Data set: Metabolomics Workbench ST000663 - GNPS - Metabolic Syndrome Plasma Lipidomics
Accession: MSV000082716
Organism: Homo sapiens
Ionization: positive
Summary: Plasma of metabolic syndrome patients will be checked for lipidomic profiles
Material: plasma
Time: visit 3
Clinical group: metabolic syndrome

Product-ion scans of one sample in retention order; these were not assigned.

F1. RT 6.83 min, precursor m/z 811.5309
124.9995 -> 5, 184.0726 -> 100, 185.0754 -> 19, 808.9915 -> 5

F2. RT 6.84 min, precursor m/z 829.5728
184.0730 -> 100, 185.0768 -> 8, 219.1751 -> 4, 506.3591 -> 7, 525.3635 -> 6, 526.3365 -> 30, 628.5287 -> 12, 787.6006 -> 8, 789.4644 -> 8, 811.5856 -> 5, 811.5986 -> 14, 811.6110 -> 9, 812.6033 -> 8

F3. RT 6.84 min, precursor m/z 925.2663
297.0844 -> 3, 300.0632 -> 11, 341.0179 -> 8, 342.0244 -> 14, 355.0732 -> 23, 371.0866 -> 6, 371.1026 -> 3, 371.1152 -> 9, 372.0963 -> 24, 429.0914 -> 13, 430.0772 -> 13, 430.0977 -> 6, 810.5830 -> 36, 837.5811 -> 18, 890.2167 -> 53, 925.2553 -> 100

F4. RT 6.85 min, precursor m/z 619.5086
243.0956 -> 5, 299.1631 -> 2, 341.2081 -> 12, 395.2689 -> 9, 479.3506 -> 7, 563.4361 -> 5, 563.4622 -> 8, 591.4695 -> 8, 601.4961 -> 16, 619.5062 -> 100

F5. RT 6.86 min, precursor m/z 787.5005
124.9995 -> 6, 184.0725 -> 100, 185.0753 -> 25, 785.0685 -> 8

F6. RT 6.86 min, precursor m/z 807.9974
184.0725 -> 54, 185.0755 -> 4, 786.5958 -> 100, 787.5989 -> 92

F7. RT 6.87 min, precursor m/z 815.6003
184.0726 -> 100, 185.0745 -> 34, 186.0768 -> 41, 187.0801 -> 15, 786.5889 -> 61, 786.6229 -> 10, 787.6041 -> 17, 810.5660 -> 10, 810.5931 -> 43, 811.6204 -> 9

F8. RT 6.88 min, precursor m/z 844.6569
184.0725 -> 15, 786.5938 -> 100

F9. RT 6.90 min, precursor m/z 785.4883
184.0721 -> 100, 185.0742 -> 8

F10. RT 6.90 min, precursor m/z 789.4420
124.9998 -> 5, 184.0726 -> 100, 185.0758 -> 30, 186.0775 -> 15, 774.5936 -> 7, 786.5953 -> 7

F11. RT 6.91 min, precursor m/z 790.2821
184.0723 -> 100, 185.0749 -> 44, 186.0769 -> 26, 775.5898 -> 5, 776.5977 -> 4, 786.5977 -> 5, 787.5919 -> 7, 788.6058 -> 4

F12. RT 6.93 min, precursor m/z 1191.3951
184.0723 -> 6, 786.5952 -> 100, 787.6005 -> 16, 808.5751 -> 7, 809.5812 -> 6, 810.5928 -> 46, 1191.3788 -> 8

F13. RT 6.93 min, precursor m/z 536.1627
147.0655 -> 10, 149.0445 -> 8, 221.0823 -> 10, 265.0158 -> 8, 281.0503 -> 100, 299.0610 -> 19, 326.9628 -> 17, 341.0131 -> 14, 415.0367 -> 33, 503.1070 -> 41, 519.1376 -> 30, 536.1644 -> 88

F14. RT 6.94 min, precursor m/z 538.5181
147.0653 -> 13, 149.0447 -> 9, 221.0831 -> 7, 223.0815 -> 8, 267.0157 -> 6, 281.0504 -> 72, 282.0502 -> 35, 283.0481 -> 100, 299.0609 -> 15, 300.0608 -> 8, 301.0589 -> 19, 326.9661 -> 10, 327.9652 -> 8, 328.9626 -> 22, 341.0172 -> 6, 343.0134 -> 16, 415.0346 -> 6, 416.0339 -> 7, 417.0346 -> 50, 505.1032 -> 80, 520.5084 -> 6, 521.1342 -> 63

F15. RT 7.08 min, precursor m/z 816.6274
184.0724 -> 12, 185.0762 -> 5, 186.0772 -> 5, 187.0791 -> 1, 757.5104 -> 1, 812.6120 -> 1, 813.6180 -> 1, 814.6079 -> 1, 816.6233 -> 100

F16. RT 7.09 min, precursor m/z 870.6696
184.0726 -> 12, 812.6107 -> 100, 870.6592 -> 17

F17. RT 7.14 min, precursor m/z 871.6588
184.0727 -> 11, 812.6124 -> 10, 813.6144 -> 100, 871.6625 -> 20

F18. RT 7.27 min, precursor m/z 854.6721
184.0725 -> 15, 796.6166 -> 100, 854.6672 -> 27

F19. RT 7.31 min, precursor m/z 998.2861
221.0856 -> 1, 223.0685 -> 1, 266.9985 -> 1, 281.0485 -> 6, 297.0831 -> 2, 299.0571 -> 1, 341.0161 -> 9, 355.0682 -> 20, 371.1000 -> 23, 429.0867 -> 18, 445.1179 -> 11, 503.1027 -> 6, 503.1208 -> 2, 519.1367 -> 2, 963.2432 -> 12, 963.3127 -> 1, 998.2855 -> 100

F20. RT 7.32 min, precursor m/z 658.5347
119.0879 -> 4, 147.1153 -> 9, 189.1590 -> 6, 201.2459 -> 4, 203.1765 -> 4, 227.1759 -> 5, 269.2229 -> 7, 285.2303 -> 5, 287.2335 -> 24, 337.2728 -> 83, 339.2920 -> 54, 359.2607 -> 15, 361.2715 -> 28, 401.3999 -> 5, 593.3756 -> 4, 623.4954 -> 80, 641.4943 -> 28, 641.5189 -> 56, 658.5323 -> 100

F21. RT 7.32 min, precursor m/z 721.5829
579.5324 -> 12, 580.5346 -> 100

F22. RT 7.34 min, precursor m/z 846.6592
184.0730 -> 26, 788.6092 -> 100

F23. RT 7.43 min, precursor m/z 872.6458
184.0719 -> 19, 814.6266 -> 100, 872.6502 -> 59

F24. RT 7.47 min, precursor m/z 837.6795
184.0730 -> 34, 654.5445 -> 5, 778.5383 -> 13, 778.5916 -> 2, 819.6708 -> 2, 837.6749 -> 100

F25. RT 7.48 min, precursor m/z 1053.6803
211.1317 -> 4, 219.1733 -> 27, 582.3126 -> 18, 744.4016 -> 6, 752.4602 -> 5, 762.4160 -> 2, 766.4084 -> 2, 794.3793 -> 5, 800.4810 -> 17, 808.5277 -> 5, 822.4529 -> 5, 850.4695 -> 4, 878.5327 -> 3, 906.5179 -> 5, 924.5087 -> 3, 934.5681 -> 2, 934.6033 -> 2, 962.5795 -> 21, 980.6094 -> 10, 1018.6397 -> 54, 1036.6572 -> 23, 1053.6776 -> 100

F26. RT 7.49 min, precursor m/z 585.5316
285.2414 -> 19, 286.2457 -> 23, 311.2588 -> 13, 312.2612 -> 9, 313.2754 -> 10, 314.2778 -> 11, 339.2910 -> 17, 340.2957 -> 26, 549.4706 -> 7, 549.4921 -> 7, 550.4893 -> 100, 568.4907 -> 7, 585.5233 -> 40

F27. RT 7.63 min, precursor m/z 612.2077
73.0487 -> 7, 221.0834 -> 19, 223.0831 -> 10, 266.9973 -> 19, 268.9976 -> 19, 281.0500 -> 16, 282.0498 -> 9, 283.0477 -> 17, 312.2589 -> 7, 313.2727 -> 24, 314.2761 -> 25, 337.2744 -> 17, 338.2769 -> 25, 340.2986 -> 9, 355.0685 -> 66, 356.0689 -> 43, 357.0660 -> 100, 402.9812 -> 16, 417.0334 -> 10, 491.0483 -> 10, 576.5013 -> 96, 579.1238 -> 7

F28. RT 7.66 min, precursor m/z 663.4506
383.1349 -> 12, 439.1929 -> 10, 439.2173 -> 7, 495.2650 -> 49, 551.3267 -> 61, 607.3837 -> 47, 663.4456 -> 100

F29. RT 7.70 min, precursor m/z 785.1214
184.0742 -> 100, 439.2129 -> 18, 495.2529 -> 49, 551.3239 -> 21, 643.5911 -> 37

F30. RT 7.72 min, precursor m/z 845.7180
184.0723 -> 23, 787.6624 -> 100, 845.7092 -> 14

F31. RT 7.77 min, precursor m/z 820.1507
184.0716 -> 13, 185.0771 -> 3, 186.0775 -> 2, 586.5866 -> 2, 586.5997 -> 3, 604.6105 -> 3, 605.6021 -> 5, 612.6077 -> 5, 613.6128 -> 2, 630.6173 -> 7, 631.6243 -> 2, 636.6168 -> 3, 636.6476 -> 2, 760.5802 -> 2, 760.6201 -> 7, 761.5659 -> 1, 767.5305 -> 2, 790.1131 -> 5, 790.6043 -> 3, 792.5657 -> 2, 817.0060 -> 3, 820.1467 -> 100

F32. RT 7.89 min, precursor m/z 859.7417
184.0730 -> 20, 801.6755 -> 100

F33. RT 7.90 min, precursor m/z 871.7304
184.0725 -> 17, 813.6768 -> 100, 871.7307 -> 13

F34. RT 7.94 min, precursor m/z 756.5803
184.0726 -> 6, 322.3384 -> 1, 335.3365 -> 2, 337.2718 -> 30, 365.3026 -> 2, 392.2710 -> 2, 418.3145 -> 2, 419.0209 -> 2, 420.3225 -> 15, 460.2673 -> 2, 597.5526 -> 1, 615.5491 -> 3, 615.5739 -> 8, 756.5790 -> 100

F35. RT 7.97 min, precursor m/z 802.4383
184.0728 -> 100, 185.0762 -> 5

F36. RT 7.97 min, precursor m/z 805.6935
184.0720 -> 18, 185.0751 -> 8, 186.0775 -> 8, 187.0791 -> 2, 414.2672 -> 1, 415.2711 -> 1, 787.6844 -> 2, 801.6708 -> 1, 802.6924 -> 1, 805.6889 -> 100

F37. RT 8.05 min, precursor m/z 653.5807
59.0635 -> 56, 337.2696 -> 6, 355.2926 -> 3, 356.3362 -> 3, 618.5372 -> 9, 620.5085 -> 43, 653.5759 -> 100

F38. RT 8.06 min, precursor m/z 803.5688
184.0731 -> 100, 185.0759 -> 19, 186.0781 -> 8, 413.2647 -> 8, 785.6629 -> 5

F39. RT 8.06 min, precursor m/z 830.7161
184.0729 -> 23, 185.0745 -> 6, 633.6299 -> 2, 823.6514 -> 1, 830.7075 -> 100

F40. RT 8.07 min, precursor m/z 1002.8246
149.0237 -> 12, 279.1578 -> 6, 313.2733 -> 9, 339.2900 -> 9, 391.2821 -> 100, 577.5132 -> 74, 595.5283 -> 6, 612.5533 -> 47, 1002.8246 -> 15

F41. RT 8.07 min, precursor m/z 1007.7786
219.1750 -> 17, 220.1765 -> 12, 255.1373 -> 16, 256.1421 -> 12, 311.2019 -> 21, 312.2029 -> 18, 313.2058 -> 6, 368.2662 -> 4, 413.2636 -> 77, 617.5069 -> 100, 821.4807 -> 8, 822.4880 -> 15, 877.5475 -> 8, 878.5607 -> 29, 933.6111 -> 8, 934.6136 -> 58, 990.6785 -> 11, 1007.7803 -> 38

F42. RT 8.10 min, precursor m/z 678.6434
59.0635 -> 13, 88.1124 -> 5, 191.1764 -> 2, 197.0696 -> 7, 198.0838 -> 6, 291.2313 -> 6, 580.5305 -> 14, 584.5620 -> 8, 602.5720 -> 3, 620.5265 -> 14, 660.6262 -> 9, 661.4533 -> 13, 661.4971 -> 27, 678.6383 -> 100

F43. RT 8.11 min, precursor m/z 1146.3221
221.0833 -> 1, 266.9992 -> 1, 281.0500 -> 2, 299.0651 -> 1, 341.0176 -> 3, 355.0684 -> 13, 359.0262 -> 1, 371.0998 -> 13, 415.0334 -> 1, 429.0866 -> 11, 445.1152 -> 9, 503.1030 -> 4, 519.1384 -> 2, 577.1212 -> 1, 835.1733 -> 3, 835.6599 -> 3, 836.1512 -> 1, 873.1927 -> 1, 1111.2823 -> 9, 1111.3309 -> 1, 1142.6299 -> 1, 1146.3112 -> 100

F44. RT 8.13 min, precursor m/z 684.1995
147.0647 -> 2, 207.0326 -> 3, 221.0848 -> 8, 225.0417 -> 2, 266.9970 -> 3, 281.0525 -> 5, 295.1021 -> 2, 341.0170 -> 23, 355.0683 -> 16, 359.0299 -> 5, 400.9856 -> 3, 429.0871 -> 37, 684.1989 -> 100

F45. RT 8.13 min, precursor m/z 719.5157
321.2067 -> 48, 339.2198 -> 23, 347.2213 -> 4, 359.0414 -> 4, 377.2228 -> 6, 395.2370 -> 12, 404.3161 -> 6, 659.4897 -> 82, 702.4067 -> 4, 719.5106 -> 100

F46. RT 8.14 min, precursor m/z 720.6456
83.0836 -> 7, 100.1132 -> 22, 149.0217 -> 8, 184.0742 -> 39, 313.1442 -> 26, 321.2048 -> 6, 321.2188 -> 12, 322.2159 -> 25, 339.2127 -> 5, 340.2259 -> 8, 391.2787 -> 12, 579.5357 -> 100, 605.5478 -> 14, 660.4752 -> 44, 660.5129 -> 18, 702.5601 -> 5, 720.6389 -> 48

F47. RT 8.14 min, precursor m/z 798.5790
149.0238 -> 6, 264.2680 -> 35, 282.2778 -> 4, 391.2817 -> 23, 600.6067 -> 14, 602.6108 -> 7, 618.6156 -> 57, 636.6301 -> 8, 739.5629 -> 5, 780.6649 -> 100

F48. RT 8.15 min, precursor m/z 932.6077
199.0726 -> 8, 219.1748 -> 60, 255.1386 -> 23, 311.2006 -> 9, 714.4630 -> 9, 820.5065 -> 26, 876.5341 -> 100, 932.6081 -> 75

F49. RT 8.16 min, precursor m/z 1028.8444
149.0246 -> 12, 261.1455 -> 4, 279.1588 -> 6, 339.2912 -> 21, 341.3059 -> 5, 391.2828 -> 73, 603.5334 -> 100, 621.5372 -> 9, 638.5662 -> 84, 1011.7657 -> 4, 1028.8541 -> 15

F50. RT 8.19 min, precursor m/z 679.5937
59.0633 -> 100, 59.0858 -> 7, 369.3411 -> 35, 662.4414 -> 70

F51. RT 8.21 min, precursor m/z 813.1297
184.0730 -> 100, 265.2850 -> 7

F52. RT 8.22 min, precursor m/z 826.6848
184.0729 -> 34, 654.6077 -> 17, 778.6018 -> 28, 815.6934 -> 100

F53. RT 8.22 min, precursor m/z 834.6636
184.0735 -> 3, 392.3890 -> 1, 518.8589 -> 2, 614.6210 -> 6, 615.6254 -> 1, 632.6338 -> 6, 743.1271 -> 1, 776.6325 -> 1, 776.6746 -> 1, 794.5822 -> 1, 805.1339 -> 6, 816.6939 -> 1, 831.9810 -> 1, 834.6702 -> 100

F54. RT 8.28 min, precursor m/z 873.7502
184.0729 -> 17, 815.6944 -> 100, 873.7459 -> 12

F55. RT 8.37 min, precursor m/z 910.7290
184.0730 -> 11, 492.3698 -> 32, 850.6494 -> 15, 852.6774 -> 100

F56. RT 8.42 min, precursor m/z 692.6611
59.0632 -> 14, 184.0808 -> 1, 262.2535 -> 2, 280.2594 -> 4, 318.2781 -> 2, 339.2841 -> 1, 340.2974 -> 2, 342.9738 -> 1, 369.3491 -> 8, 454.4283 -> 1, 616.6035 -> 7, 634.6249 -> 8, 674.6451 -> 4, 675.5345 -> 3, 675.5704 -> 2, 692.6592 -> 100

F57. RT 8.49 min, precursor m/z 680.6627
59.0626 -> 16, 381.2994 -> 4, 439.1986 -> 5, 495.2630 -> 13, 551.3224 -> 23, 607.3900 -> 26, 622.5986 -> 3, 663.4500 -> 75, 680.6607 -> 100

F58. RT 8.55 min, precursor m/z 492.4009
102.1302 -> 100, 251.0521 -> 16, 307.1164 -> 9, 363.1684 -> 65, 419.2382 -> 15, 475.2893 -> 16, 492.4005 -> 26

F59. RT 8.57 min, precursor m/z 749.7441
102.1281 -> 50, 184.0727 -> 8, 262.2513 -> 3, 263.2590 -> 2, 264.2629 -> 2, 342.0998 -> 3, 430.3291 -> 8, 430.3454 -> 2, 432.3553 -> 11, 450.3397 -> 6, 630.6122 -> 10, 632.6017 -> 5, 632.6171 -> 11, 649.6237 -> 3, 650.6421 -> 12, 689.5928 -> 11, 696.5445 -> 5, 731.5604 -> 7, 749.7490 -> 100

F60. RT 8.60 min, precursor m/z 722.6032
161.1290 -> 5, 175.1474 -> 4, 189.1644 -> 5, 243.2085 -> 7, 282.2773 -> 7, 301.2201 -> 4, 319.2257 -> 11, 369.3481 -> 100, 432.3430 -> 5, 687.5591 -> 11, 687.5928 -> 9, 705.4867 -> 18, 722.5955 -> 50
